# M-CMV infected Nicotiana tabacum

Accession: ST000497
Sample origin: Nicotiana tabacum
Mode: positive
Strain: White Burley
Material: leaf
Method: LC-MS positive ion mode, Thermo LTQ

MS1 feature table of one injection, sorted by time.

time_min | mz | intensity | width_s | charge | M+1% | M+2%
4.34 | 493.3 | 2.1e4 | 4 | 1 | 47 | -
4.35 | 488.2 | 3.2e4 | 2 | 1 | 30 | -
4.35 | 303.5 | 2.6e4 | 5 | - | - | -
4.35 | 285.3 | 1.5e4 | 6 | - | - | -
4.35 | 318.2 | 2.5e4 | 3 | - | - | -
4.35 | 378.4 | 2.3e4 | 3 | - | - | -
4.35 | 330.4 | 1.5e4 | 2 | - | - | -
4.35 | 331.3 | 1.5e4 | 4 | - | - | -
4.35 | 178.2 | 1.3e4 | 5 | - | - | -
4.35 | 323.3 | 1.2e4 | 5 | - | - | -
4.35 | 332.4 | 1.0e4 | 4 | - | - | -
4.36 | 357.4 | 5.5e4 | 2 | 1 | 39 | -
4.36 | 352.1 | 4.1e4 | 1 | 1 | 24 | -
4.36 | 579.2 | 1.2e4 | 4 | 1 | 43 | -
4.36 | 311.3 | 1.0e4 | 6 | - | - | -
4.37 | 377.3 | 3.8e4 | 2 | - | - | -
4.37 | 518.2 | 1.5e4 | 2 | - | - | -
4.37 | 369.1 | 1.1e4 | 3 | - | - | -
4.37 | 355.2 | 1.1e4 | 4 | - | - | -
4.37 | 805.2 | 1.0e4 | 5 | - | - | -
4.37 | 461.8 | 9.9e3 | 2 | - | - | -
4.37 | 80.2 | 9.6e3 | 3 | - | - | -
4.38 | 354.4 | 1.4e4 | 3 | - | - | -
4.38 | 423.4 | 1.2e4 | 3 | - | - | -
4.38 | 422.4 | 1.1e4 | 3 | - | - | -
4.38 | 440.2 | 1.0e4 | 3 | - | - | -
4.38 | 365.4 | 1.0e4 | 7 | - | - | -
4.38 | 499.5 | 9.7e3 | 1 | - | - | -
4.38 | 220.2 | 4.0e4 | 2 | - | - | -
4.38 | 225.2 | 1.9e4 | 3 | - | - | -
4.38 | 221.2 | 1.1e4 | 4 | - | - | -
4.38 | 428.3 | 1.1e4 | 3 | - | - | -
4.38 | 606.1 | 9.8e3 | 3 | - | - | -
4.39 | 381.4 | 2.4e4 | 3 | - | - | -
4.39 | 429.3 | 2.0e4 | 4 | 1 | 32 | 27
4.39 | 839.3 | 1.2e4 | 5 | - | - | -
4.39 | 262.3 | 1.0e4 | 2 | - | - | -
4.42 | 104.0 | 2.0e4 | 60 | - | - | -
4.42 | 385.4 | 1.6e4 | 4 | - | - | -
4.42 | 380.3 | 1.4e4 | 3 | - | - | -
4.42 | 319.3 | 1.2e4 | 2 | - | - | -
4.42 | 382.4 | 1.6e4 | 2 | - | - | -
4.42 | 505.4 | 1.1e4 | 5 | - | - | -
4.42 | 540.4 | 9.9e3 | 5 | - | - | -
4.42 | 343.2 | 9.5e3 | 3 | - | - | -
4.43 | 301.3 | 5.1e4 | 26 | - | - | -
4.43 | 358.4 | 3.5e4 | 2 | - | - | -
4.43 | 258.1 | 1.4e4 | 3 | - | - | -
4.43 | 414.4 | 1.4e4 | 2 | - | - | -
4.43 | 387.4 | 1.2e4 | 2 | - | - | -
4.43 | 539.4 | 1.1e4 | 6 | - | - | -
4.43 | 383.4 | 9.9e3 | 7 | - | - | -
4.44 | 814.6 | 1.7e4 | 3 | - | - | -
4.44 | 538.4 | 1.4e4 | 2 | - | - | -
4.44 | 587.5 | 1.2e4 | 8 | - | - | -
4.44 | 582.3 | 1.1e4 | 9 | - | - | -
4.45 | 807.4 | 5.6e4 | 3 | 1 | 40 | 24
4.45 | 967.2 | 3.9e4 | 2 | 1 | 57 | -
4.45 | 829.6 | 1.8e4 | 3 | 1 | 55 | -
4.45 | 390.5 | 1.6e4 | 9 | - | - | -
4.45 | 989.6 | 1.2e4 | 2 | 1 | 60 | -
4.45 | 502.2 | 9.8e3 | 3 | - | - | -
4.46 | 407.4 | 2.4e4 | 3 | - | - | -
4.46 | 324.2 | 2.0e4 | 2 | - | - | -
4.46 | 329.3 | 1.8e4 | 3 | - | - | -
4.46 | 483.5 | 1.4e4 | 2 | - | - | -
4.47 | 97.8 | 5.2e4 | 143 | - | - | -
4.47 | 346.1 | 2.4e4 | 3 | - | - | -
4.47 | 222.1 | 1.5e4 | 5 | - | - | -
4.48 | 433.4 | 2.8e4 | 3 | 1 | 37 | -
4.48 | 954.6 | 2.4e4 | 2 | 1 | 75 | -
4.48 | 158.2 | 1.2e4 | 14 | - | - | -
4.48 | 428.4 | 1.1e4 | 4 | - | - | -
4.48 | 384.2 | 1.1e4 | 4 | - | - | -
4.48 | 501.8 | 9.9e3 | 9 | - | - | -
4.48 | 503.3 | 9.6e3 | 6 | - | - | -
4.48 | 525.6 | 3.8e4 | 3 | 1 | 33 | -
4.48 | 179.4 | 2.9e4 | 5 | - | - | -
4.48 | 389.4 | 1.9e4 | 2 | - | - | -
4.48 | 251.2 | 1.1e4 | 10 | - | - | -
4.49 | 598.3 | 2.5e4 | 1 | 1 | 31 | -
4.49 | 638.5 | 1.8e4 | 2 | 1 | 59 | -
4.49 | 603.5 | 1.0e4 | 5 | - | - | -
4.50 | 465.2 | 2.2e4 | 2 | 1 | 38 | -
4.50 | 637.4 | 2.0e4 | 2 | - | - | -
4.50 | 258.2 | 1.8e4 | 2 | - | - | -
4.50 | 361.4 | 1.7e4 | 3 | - | - | -
4.50 | 307.3 | 1.4e4 | 3 | - | - | -
4.50 | 92.1 | 1.1e4 | 6 | - | - | -
4.51 | 363.5 | 3.8e4 | 2 | 1 | 29 | -
4.51 | 291.2 | 2.0e4 | 2 | - | - | -
4.51 | 86.3 | 1.9e4 | 2 | - | - | -
4.51 | 313.4 | 1.4e4 | 2 | - | - | -
4.51 | 314.3 | 1.1e4 | 2 | - | - | -
4.51 | 305.2 | 4.3e4 | 2 | 1 | 31 | -
4.51 | 278.5 | 3.5e4 | 4 | - | - | -
4.51 | 325.4 | 3.5e4 | 2 | 1 | 30 | -
4.51 | 546.6 | 1.8e4 | 2 | 1 | 57 | -
4.51 | 385.3 | 1.2e4 | 4 | - | - | -
4.51 | 340.4 | 1.1e4 | 3 | - | - | -
4.52 | 408.4 | 1.1e4 | 5 | - | - | -
4.53 | 399.4 | 4.6e4 | 2 | - | - | -
4.53 | 523.4 | 3.3e4 | 3 | - | - | -
4.53 | 524.4 | 3.2e4 | 2 | - | - | -
4.53 | 393.4 | 2.4e4 | 3 | - | - | -
4.53 | 388.2 | 1.5e4 | 3 | - | - | -
4.54 | 220.2 | 1.9e4 | 3 | - | - | -
4.54 | 522.4 | 1.6e4 | 4 | - | - | -
4.54 | 882.6 | 1.3e4 | 4 | - | - | -
4.54 | 538.2 | 1.0e4 | 6 | - | - | -
4.54 | 482.5 | 1.0e4 | 6 | - | - | -
4.54 | 230.2 | 4.4e4 | 2 | - | - | -
4.54 | 402.4 | 1.9e4 | 3 | - | - | -
4.54 | 252.2 | 1.6e4 | 2 | - | - | -
4.54 | 419.4 | 1.5e4 | 4 | - | - | -
4.54 | 680.1 | 1.3e4 | 3 | - | - | -
4.54 | 728.3 | 1.0e4 | 3 | - | - | -
4.54 | 521.3 | 9.9e3 | 6 | - | - | -
4.55 | 425.3 | 5.6e4 | 2 | 1 | 26 | -
4.55 | 129.1 | 2.1e4 | 27 | - | - | -
4.55 | 574.4 | 1.9e4 | 3 | 1 | 36 | 26
4.55 | 733.6 | 1.6e4 | 3 | - | - | -
4.55 | 545.5 | 1.4e4 | 5 | - | - | -
4.55 | 670.5 | 1.2e4 | 3 | 1 | 52 | -
4.55 | 578.9 | 1.2e4 | 6 | - | - | -
4.55 | 423.3 | 1.1e4 | 8 | - | - | -
4.55 | 579.7 | 1.1e4 | 4 | - | - | -
4.55 | 681.4 | 1.1e4 | 7 | - | - | -
4.55 | 401.4 | 1.1e4 | 5 | - | - | -
4.55 | 843.7 | 1.0e4 | 2 | - | - | -
4.55 | 443.4 | 9.9e3 | 3 | - | - | -
4.56 | 379.3 | 3.7e4 | 2 | - | - | -
4.56 | 821.4 | 1.5e4 | 2 | - | - | -
4.56 | 357.2 | 1.2e4 | 2 | - | - | -
4.57 | 823.5 | 3.2e4 | 2 | 1 | 50 | 26
4.57 | 275.4 | 1.2e4 | 3 | - | - | -
4.57 | 454.4 | 3.6e4 | 4 | - | - | -
4.57 | 86.4 | 2.8e4 | 3 | - | - | -
4.57 | 928.0 | 2.7e4 | 2 | - | - | -
4.57 | 669.3 | 1.3e4 | 6 | - | - | -
4.57 | 517.8 | 1.3e4 | 4 | - | - | -
4.57 | 484.3 | 1.0e4 | 3 | - | - | -
4.57 | 647.8 | 9.7e3 | 6 | - | - | -
4.58 | 195.1 | 3.2e4 | 10 | - | - | -
4.58 | 377.2 | 2.2e4 | 2 | - | - | -
4.58 | 274.3 | 1.6e4 | 6 | - | - | -
4.58 | 378.3 | 1.0e4 | 2 | - | - | -
4.59 | 312.4 | 2.0e4 | 2 | - | - | -
4.59 | 215.2 | 1.6e4 | 6 | - | - | -
4.59 | 311.4 | 1.4e4 | 2 | - | - | -
4.59 | 214.2 | 2.4e4 | 3 | - | - | -
4.59 | 365.4 | 1.4e4 | 2 | - | - | -
4.59 | 527.6 | 1.2e4 | 7 | - | - | -
4.59 | 669.6 | 1.2e4 | 4 | - | - | -
4.60 | 253.1 | 3.2e4 | 2 | - | - | -
4.60 | 256.2 | 2.1e4 | 2 | - | - | -
4.60 | 272.3 | 1.9e4 | 2 | - | - | -
4.60 | 343.2 | 1.5e4 | 5 | - | - | -
4.60 | 298.4 | 1.1e4 | 12 | - | - | -
4.61 | 827.5 | 2.6e4 | 2 | 1 | 63 | -
4.61 | 804.8 | 1.8e4 | 3 | - | - | -
4.61 | 255.2 | 1.8e4 | 3 | - | - | -
4.61 | 731.7 | 1.0e4 | 2 | - | - | -
4.61 | 372.1 | 4.2e4 | 4 | - | - | -
4.61 | 342.3 | 1.4e4 | 3 | - | - | -
4.61 | 296.4 | 1.4e4 | 5 | - | - | -
4.62 | 435.2 | 4.6e4 | 3 | - | - | -
4.62 | 436.0 | 2.9e4 | 2 | - | - | -
4.62 | 299.1 | 2.7e4 | 2 | - | - | -
4.62 | 510.3 | 2.4e4 | 3 | - | - | -
4.62 | 254.2 | 2.1e4 | 4 | - | - | -
4.62 | 503.6 | 2.0e4 | 4 | - | - | -
4.62 | 134.2 | 2.0e4 | 3 | - | - | -
4.62 | 340.2 | 1.2e4 | 2 | - | - | -
4.63 | 230.3 | 2.9e4 | 3 | - | - | -
4.63 | 216.3 | 2.9e4 | 2 | - | - | -
4.63 | 386.3 | 2.0e4 | 2 | - | - | -
4.63 | 247.2 | 1.2e4 | 5 | - | - | -
4.63 | 238.3 | 1.0e4 | 3 | - | - | -
4.64 | 373.3 | 3.3e4 | 2 | - | - | -
4.64 | 387.5 | 2.4e4 | 3 | - | - | -
4.64 | 882.0 | 1.3e4 | 2 | - | - | -
4.64 | 563.2 | 1.2e4 | 2 | 1 | 54 | -
4.64 | 417.3 | 1.1e4 | 5 | - | - | -
4.65 | 391.2 | 5.2e4 | 2 | 1 | 40 | -
4.65 | 395.3 | 3.5e4 | 2 | 1 | 37 | -
4.65 | 394.4 | 3.2e4 | 2 | - | - | -
4.65 | 393.4 | 2.7e4 | 2 | - | - | -
4.65 | 327.4 | 2.5e4 | 3 | - | - | -
4.65 | 326.4 | 2.1e4 | 2 | - | - | -
4.65 | 220.1 | 1.9e4 | 4 | - | - | -
4.65 | 218.1 | 1.7e4 | 5 | - | - | -
4.65 | 375.3 | 1.7e4 | 2 | - | - | -
4.65 | 261.2 | 1.5e4 | 3 | - | - | -
4.65 | 365.4 | 1.4e4 | 5 | - | - | -
4.65 | 397.4 | 1.3e4 | 3 | - | - | -
4.65 | 323.4 | 1.0e4 | 9 | - | - | -
4.65 | 905.4 | 9.9e3 | 1 | - | - | -
4.65 | 636.2 | 9.7e3 | 3 | - | - | -
4.66 | 194.1 | 1.7e4 | 7 | - | - | -
4.66 | 325.4 | 1.6e4 | 3 | - | - | -
4.66 | 794.7 | 1.2e4 | 3 | - | - | -
4.66 | 320.3 | 1.0e4 | 3 | - | - | -
4.66 | 256.1 | 2.0e4 | 3 | - | - | -
4.67 | 313.4 | 5.3e4 | 3 | - | - | -
4.67 | 269.3 | 4.9e4 | 2 | - | - | -
4.67 | 525.5 | 2.8e4 | 3 | - | - | -
4.67 | 329.5 | 2.0e4 | 3 | - | - | -
4.67 | 270.3 | 2.0e4 | 3 | - | - | -
4.67 | 335.3 | 1.4e4 | 3 | - | - | -
4.67 | 649.1 | 1.4e4 | 2 | - | - | -
4.67 | 358.3 | 1.3e4 | 3 | - | - | -
4.67 | 257.2 | 1.3e4 | 4 | - | - | -
4.67 | 650.3 | 1.2e4 | 3 | 1 | 44 | -
4.67 | 671.6 | 1.2e4 | 2 | - | - | -
4.67 | 677.2 | 1.2e4 | 3 | - | - | -
4.67 | 401.4 | 9.9e3 | 5 | - | - | -
4.68 | 431.3 | 4.0e4 | 2 | 1 | 29 | -
4.68 | 267.3 | 1.9e4 | 3 | - | - | -
4.68 | 284.4 | 1.2e4 | 4 | - | - | -
4.68 | 322.3 | 1.1e4 | 3 | - | - | -
4.68 | 303.5 | 2.4e4 | 5 | - | - | -
4.69 | 466.2 | 3.8e4 | 2 | 1 | 30 | -
4.70 | 471.4 | 2.7e4 | 2 | - | - | -
4.70 | 363.4 | 2.4e4 | 2 | 1 | 32 | -
4.70 | 436.3 | 2.2e4 | 4 | 1 | 41 | -
4.70 | 390.5 | 2.0e4 | 9 | - | - | -
4.70 | 174.1 | 1.9e4 | 7 | - | - | -
4.70 | 189.1 | 1.5e4 | 33 | - | - | -
4.70 | 404.3 | 1.0e4 | 6 | - | - | -
4.71 | 389.4 | 2.5e4 | 3 | - | - | -
4.71 | 86.3 | 2.4e4 | 6 | - | - | -
4.71 | 407.3 | 1.5e4 | 2 | - | - | -
4.71 | 402.2 | 1.5e4 | 2 | - | - | -
4.71 | 909.9 | 1.2e4 | 1 | - | - | -
4.71 | 411.4 | 1.0e4 | 5 | - | - | -
4.71 | 474.2 | 4.5e4 | 2 | 1 | 31 | -
4.71 | 473.5 | 1.6e4 | 3 | - | - | -
4.71 | 224.1 | 1.2e4 | 8 | - | - | -
4.72 | 223.0 | 4.1e4 | 2 | - | - | -
4.73 | 521.5 | 3.5e4 | 2 | 1 | 37 | -
4.73 | 338.3 | 3.2e4 | 2 | - | - | -
4.73 | 516.2 | 3.1e4 | 2 | 1 | 27 | -
4.73 | 177.1 | 1.0e4 | 12 | - | - | -
4.74 | 339.4 | 4.4e4 | 2 | - | - | -
4.74 | 234.1 | 3.7e4 | 8 | - | - | -
4.74 | 501.7 | 2.7e4 | 3 | - | - | -
4.74 | 365.4 | 2.1e4 | 2 | 1 | 31 | -
4.74 | 343.3 | 2.0e4 | 4 | - | - | -
4.74 | 107.0 | 1.4e4 | 19 | - | - | -
4.74 | 520.2 | 1.2e4 | 4 | - | - | -
4.74 | 905.7 | 1.1e4 | 2 | 1 | 80 | -
4.74 | 689.5 | 1.1e4 | 3 | - | - | -
4.75 | 124.0 | 3.0e4 | 27 | - | - | -
4.75 | 300.4 | 1.8e4 | 8 | - | - | -
4.75 | 687.4 | 1.6e4 | 3 | - | - | -
4.75 | 286.4 | 1.4e4 | 3 | - | - | -
4.75 | 558.4 | 1.0e4 | 4 | - | - | -
4.76 | 527.6 | 2.5e4 | 3 | - | - | -
4.76 | 590.3 | 1.9e4 | 2 | - | - | -
4.76 | 671.6 | 1.9e4 | 3 | 1 | 32 | -
4.76 | 175.1 | 1.4e4 | 3 | - | - | -
4.76 | 457.4 | 1.2e4 | 6 | 1 | 46 | -
4.76 | 886.9 | 1.0e4 | 4 | 1 | 83 | -
4.77 | 221.2 | 4.8e4 | 2 | 1 | 23 | -
4.77 | 213.1 | 3.8e4 | 2 | - | - | -
4.77 | 881.1 | 1.4e4 | 8 | - | - | -
4.77 | 803.4 | 1.3e4 | 2 | - | - | -
4.77 | 344.3 | 1.2e4 | 4 | - | - | -
4.77 | 649.6 | 1.0e4 | 4 | - | - | -
4.77 | 869.1 | 1.0e4 | 5 | - | - | -
4.77 | 889.6 | 1.0e4 | 7 | - | - | -
4.77 | 828.6 | 3.4e4 | 2 | 1 | 59 | -
4.77 | 296.3 | 2.5e4 | 2 | - | - | -
4.77 | 666.4 | 1.9e4 | 3 | - | - | -
4.77 | 447.4 | 1.4e4 | 3 | - | - | -
4.77 | 714.0 | 1.2e4 | 3 | - | - | -
4.77 | 803.9 | 1.2e4 | 5 | - | - | -
4.78 | 479.4 | 4.3e4 | 3 | - | - | -
4.78 | 340.5 | 3.8e4 | 2 | - | - | -
4.78 | 474.2 | 3.7e4 | 2 | - | - | -
4.78 | 263.3 | 1.5e4 | 2 | - | - | -
4.78 | 950.7 | 1.2e4 | 2 | - | - | -
4.78 | 669.4 | 1.2e4 | 4 | - | - | -
4.78 | 566.6 | 1.1e4 | 4 | - | - | -
4.78 | 345.4 | 1.1e4 | 5 | - | - | -
4.79 | 567.6 | 1.3e4 | 4 | - | - | -
4.79 | 201.0 | 4.6e4 | 8 | - | - | -
4.79 | 428.5 | 2.6e4 | 2 | - | - | -
4.79 | 384.5 | 2.0e4 | 2 | - | - | -
4.79 | 686.3 | 1.2e4 | 4 | - | - | -
4.79 | 588.2 | 1.1e4 | 3 | - | - | -
4.80 | 427.3 | 3.9e4 | 2 | - | - | -
4.80 | 272.4 | 2.3e4 | 2 | - | - | -
4.80 | 194.9 | 2.1e4 | 6 | - | - | -
4.80 | 398.3 | 1.3e4 | 3 | - | - | -
4.80 | 490.3 | 1.0e4 | 3 | - | - | -
4.81 | 882.1 | 1.7e4 | 8 | - | - | -
4.81 | 926.9 | 1.1e4 | 4 | - | - | -
4.81 | 685.5 | 1.1e4 | 16 | - | - | -
4.82 | 361.4 | 4.2e4 | 3 | - | - | -
4.82 | 356.2 | 1.8e4 | 3 | - | - | -
4.82 | 880.3 | 1.2e4 | 7 | - | - | -
4.82 | 679.2 | 3.8e4 | 3 | - | - | -
4.82 | 293.3 | 3.0e4 | 3 | - | - | -
4.82 | 213.2 | 2.6e4 | 3 | - | - | -
4.82 | 454.1 | 1.9e4 | 3 | - | - | -
4.82 | 755.6 | 1.8e4 | 3 | - | - | -
4.82 | 220.2 | 1.7e4 | 8 | - | - | -
4.82 | 459.4 | 1.5e4 | 2 | - | - | -
4.82 | 494.6 | 1.3e4 | 3 | - | - | -
4.82 | 713.4 | 1.1e4 | 3 | - | - | -
4.82 | 528.8 | 1.1e4 | 2 | - | - | -
4.82 | 992.6 | 1.1e4 | 3 | - | - | -
4.82 | 873.5 | 1.0e4 | 4 | - | - | -
4.82 | 889.1 | 9.6e3 | 3 | - | - | -
4.83 | 385.3 | 1.3e4 | 3 | - | - | -
4.83 | 594.6 | 1.1e4 | 5 | - | - | -
4.83 | 387.2 | 1.1e4 | 6 | - | - | -
4.83 | 887.3 | 1.0e4 | 5 | - | - | -
4.83 | 418.4 | 9.6e3 | 7 | - | - | -
4.84 | 315.3 | 5.5e4 | 2 | - | - | -
4.84 | 309.5 | 3.2e4 | 5 | - | - | -
4.84 | 419.4 | 2.1e4 | 2 | - | - | -
4.84 | 383.3 | 1.5e4 | 3 | - | - | -
4.84 | 311.2 | 3.1e4 | 3 | - | - | -
4.84 | 505.5 | 2.7e4 | 3 | - | - | -
4.84 | 334.4 | 2.5e4 | 2 | - | - | -
4.84 | 373.3 | 2.2e4 | 3 | - | - | -
4.84 | 173.1 | 1.8e4 | 10 | - | - | -
4.84 | 504.5 | 1.6e4 | 4 | - | - | -
4.84 | 595.5 | 1.6e4 | 3 | - | - | -
4.84 | 543.6 | 1.5e4 | 5 | 1 | 51 | -
4.84 | 616.4 | 1.4e4 | 2 | 1 | 45 | -
4.84 | 501.4 | 1.0e4 | 2 | - | - | -
4.84 | 619.6 | 1.0e4 | 3 | - | - | -
4.85 | 268.2 | 5.6e4 | 2 | - | - | -
4.85 | 290.4 | 5.4e4 | 2 | - | - | -
4.85 | 429.2 | 4.5e4 | 2 | 1 | 34 | 16
4.85 | 273.2 | 2.4e4 | 2 | - | - | -
4.85 | 272.2 | 1.7e4 | 2 | - | - | -
4.85 | 506.7 | 1.6e4 | 5 | - | - | -
4.85 | 435.5 | 1.5e4 | 2 | - | - | -
4.85 | 472.3 | 1.3e4 | 3 | - | - | -
4.85 | 605.5 | 1.2e4 | 9 | - | - | -
4.85 | 514.4 | 1.1e4 | 3 | 1 | 43 | -
4.85 | 673.2 | 1.1e4 | 4 | - | - | -
4.85 | 367.4 | 1.1e4 | 9 | - | - | -
4.85 | 380.4 | 1.0e4 | 5 | - | - | -
4.85 | 695.9 | 1.0e4 | 3 | - | - | -
4.86 | 464.2 | 2.6e4 | 2 | 1 | 46 | -
4.86 | 691.7 | 2.8e4 | 3 | 1 | 41 | 23
4.86 | 445.3 | 1.6e4 | 2 | - | - | -
4.86 | 355.3 | 9.6e3 | 3 | - | - | -
4.87 | 540.6 | 1.8e4 | 4 | - | - | -
4.87 | 910.9 | 1.0e4 | 3 | - | - | -
4.88 | 450.3 | 3.4e4 | 3 | - | - | -
4.88 | 455.4 | 2.4e4 | 3 | - | - | -
4.88 | 363.4 | 2.3e4 | 3 | - | - | -
4.88 | 541.5 | 1.9e4 | 5 | 1 | 36 | -
4.88 | 560.1 | 1.2e4 | 2 | - | - | -
4.88 | 520.2 | 1.0e4 | 6 | - | - | -
4.88 | 537.3 | 1.0e4 | 3 | - | - | -
4.88 | 477.4 | 9.5e3 | 3 | - | - | -
4.89 | 250.3 | 5.6e4 | 3 | - | - | -
4.89 | 175.1 | 1.0e4 | 17 | - | - | -
4.89 | 888.8 | 1.7e4 | 3 | - | - | -
4.89 | 583.5 | 1.5e4 | 3 | - | - | -
4.89 | 526.5 | 1.2e4 | 18 | - | - | -
4.90 | 331.3 | 2.0e4 | 2 | - | - | -
4.90 | 731.6 | 1.4e4 | 3 | 1 | 67 | -
4.90 | 586.5 | 1.0e4 | 5 | - | - | -
4.90 | 92.1 | 9.9e3 | 3 | - | - | -
4.90 | 664.4 | 9.7e3 | 3 | - | - | -
4.91 | 581.4 | 3.3e4 | 3 | 1 | 42 | -
4.91 | 576.4 | 1.7e4 | 3 | - | - | -
4.91 | 545.5 | 1.3e4 | 8 | - | - | -
4.91 | 610.2 | 1.3e4 | 6 | - | - | -
4.91 | 522.7 | 1.2e4 | 4 | - | - | -
4.91 | 757.6 | 9.6e3 | 3 | - | - | -
4.92 | 377.4 | 5.6e4 | 2 | 1 | 29 | -
4.92 | 319.3 | 1.8e4 | 4 | - | - | -
4.92 | 155.1 | 1.2e4 | 54 | - | - | -
4.92 | 462.3 | 1.2e4 | 8 | - | - | -
4.92 | 286.5 | 4.8e4 | 2 | - | - | -
4.92 | 223.2 | 4.3e4 | 2 | - | - | -
4.92 | 322.2 | 4.0e4 | 2 | - | - | -
4.92 | 523.4 | 2.9e4 | 5 | - | - | -
4.92 | 461.6 | 2.0e4 | 2 | - | - | -
4.92 | 518.1 | 1.4e4 | 4 | - | - | -
4.92 | 130.1 | 1.2e4 | 28 | - | - | -
4.92 | 587.5 | 1.2e4 | 4 | - | - | -
4.92 | 542.7 | 1.2e4 | 2 | - | - | -
4.92 | 500.4 | 1.2e4 | 10 | - | - | -
4.92 | 648.3 | 1.2e4 | 8 | - | - | -
4.92 | 886.9 | 1.0e4 | 2 | - | - | -
4.93 | 502.2 | 4.4e4 | 3 | 1 | 32 | -
4.93 | 340.3 | 2.5e4 | 3 | - | - | -
4.93 | 524.3 | 1.8e4 | 5 | - | - | -
4.93 | 522.4 | 1.1e4 | 4 | - | - | -
